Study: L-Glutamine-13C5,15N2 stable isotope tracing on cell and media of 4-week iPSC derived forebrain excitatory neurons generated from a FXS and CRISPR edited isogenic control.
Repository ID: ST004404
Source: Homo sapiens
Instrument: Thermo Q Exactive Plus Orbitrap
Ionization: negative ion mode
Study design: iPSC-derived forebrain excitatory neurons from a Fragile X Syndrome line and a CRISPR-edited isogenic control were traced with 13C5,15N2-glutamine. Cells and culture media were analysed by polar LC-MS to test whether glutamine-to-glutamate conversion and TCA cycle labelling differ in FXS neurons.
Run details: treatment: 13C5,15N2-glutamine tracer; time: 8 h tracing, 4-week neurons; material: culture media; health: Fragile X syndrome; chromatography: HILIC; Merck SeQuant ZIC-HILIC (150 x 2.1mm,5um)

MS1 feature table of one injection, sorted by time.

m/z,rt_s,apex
230.105,173,7.7e5
188.094,173,7.6e5
211.073,173,7.6e5
143.035,173,7.6e5
176.046,173,7.5e5
199.062,173,7.4e5
177.041,173,7.1e5
237.089,173,7.0e5
199.073,173,6.9e5
137.046,173,6.9e5
243.100,173,6.8e5
176.082,173,6.6e5
241.084,173,6.6e5
94.040,173,6.1e5
170.046,173,5.7e5
226.073,173,5.6e5
115.050,173,5.3e5
223.074,173,5.3e5
187.073,173,5.2e5
149.035,173,5.2e5
172.051,173,5.2e5
106.036,173,5.2e5
100.003,173,5.1e5
112.039,173,4.9e5
189.041,173,4.9e5
213.078,173,4.9e5
180.077,173,4.9e5
224.094,173,4.8e5
218.104,173,4.8e5
137.071,173,4.6e5
201.089,173,4.6e5
197.083,173,4.5e5
251.105,173,4.4e5
257.116,173,4.3e5
125.071,173,4.2e5
149.082,173,4.2e5
180.041,173,4.1e5
126.030,173,4.0e5
116.034,173,4.0e5
269.116,173,3.9e5
253.085,173,3.9e5
217.084,173,3.8e5
220.084,173,3.7e5
207.088,173,3.6e5
190.062,173,3.6e5
106.004,173,3.6e5
155.045,173,3.6e5
167.057,173,3.4e5
126.019,173,3.4e5
222.078,173,3.3e5
197.058,173,3.3e5
141.066,173,3.3e5
96.044,173,3.2e5
189.089,173,3.2e5
206.068,173,3.2e5
181.051,173,3.1e5
139.014,173,3.1e5
137.058,173,3.1e5
176.093,173,3.0e5
238.085,173,2.9e5
192.089,173,2.9e5
170.072,173,2.9e5
112.003,173,2.8e5
153.066,173,2.8e5
168.077,173,2.7e5
182.056,173,2.7e5
179.093,173,2.6e5
239.069,173,2.6e5
188.046,173,2.6e5
216.052,173,2.6e5
226.085,173,2.5e5
258.100,173,2.5e5
268.096,173,2.5e5
294.112,173,2.5e5
96.019,173,2.5e5
207.052,173,2.4e5
85.039,173,2.4e5
231.089,173,2.3e5
270.111,173,2.3e5
205.109,173,2.2e5
271.095,173,2.2e5
195.052,173,2.1e5
242.068,173,2.1e5
281.116,173,2.1e5
227.094,173,2.1e5
257.080,173,2.0e5
244.120,173,2.0e5
260.116,173,2.0e5
271.132,173,2.0e5
154.025,173,1.9e5
279.100,173,1.9e5
72.008,173,1.9e5
221.068,173,1.8e5
254.116,173,1.7e5
273.111,173,1.7e5
280.132,173,1.7e5
232.120,173,1.6e5
126.055,173,1.6e5
212.094,174,1.0e6
80.964,174,6.3e5
117.045,174,5.5e5
217.073,174,4.5e5
215.093,174,4.4e5
218.068,174,4.3e5
212.057,174,4.0e5
214.109,174,3.6e5
143.070,174,3.4e5
102.063,174,2.7e5
188.082,174,2.6e5
239.105,176,6.2e5
226.110,176,2.6e5
278.116,176,2.4e5
280.096,176,1.6e5
238.109,176,1.6e5
98.948,177,3.1e5
138.066,182,1.2e6
117.019,182,8.7e5
225.089,182,7.4e5
241.084,182,3.1e5
227.105,182,2.6e5
97.065,184,1.6e5
89.023,186,7.4e5
122.032,186,7.1e5
353.049,189,1.2e6
135.011,189,3.2e5
190.054,189,1.7e5
126.935,190,4.9e5
225.089,190,1.7e5
128.932,192,3.3e5
129.055,196,1.1e6
131.035,196,8.8e5
156.056,200,2.3e5
228.089,200,2.3e5
169.051,200,1.7e5
211.073,200,1.6e5
129.055,202,1.1e6
143.107,202,3.4e5
213.089,202,3.0e5
210.078,202,2.9e5
216.089,202,2.5e5
139.075,202,2.4e5
212.094,202,2.3e5
191.057,202,1.9e5
155.036,202,1.8e5
89.023,203,7.5e5
186.078,203,6.8e5
115.075,203,5.9e5
76.003,203,2.9e5
76.987,203,2.8e5
190.073,203,2.7e5
184.062,203,2.7e5
161.082,203,2.6e5
99.008,203,2.2e5
108.038,203,2.1e5
200.094,203,1.9e5
196.062,203,1.7e5
82.029,205,1.3e6
124.051,205,6.4e5
108.019,205,4.6e5
114.019,205,3.6e5
94.003,205,2.7e5
158.046,205,2.6e5
160.062,205,2.3e5
135.030,205,2.2e5
188.057,205,2.1e5
117.020,205,2.0e5
191.093,205,1.8e5
115.014,205,1.7e5
132.019,205,1.6e5
104.024,205,1.6e5
162.959,206,2.4e5
116.927,208,2.0e5
100.984,208,1.6e5
117.055,209,2.3e5
123.019,212,1.3e6
138.030,212,1.3e6
150.030,212,1.3e6
120.019,212,1.3e6
135.030,212,1.3e6
152.046,212,1.2e6
96.008,212,1.1e6
104.024,212,1.1e6
132.019,212,1.0e6
113.035,212,1.0e6
160.062,212,9.7e5
140.046,212,8.6e5
100.998,212,8.1e5
98.035,212,8.1e5
115.014,212,7.9e5
97.003,212,7.6e5
79.029,212,7.3e5
137.046,212,6.9e5
179.057,212,6.9e5
118.004,212,6.6e5
109.003,212,6.5e5
135.019,212,6.5e5
94.040,212,6.4e5
176.057,212,6.1e5
112.039,212,6.0e5
119.035,212,5.8e5
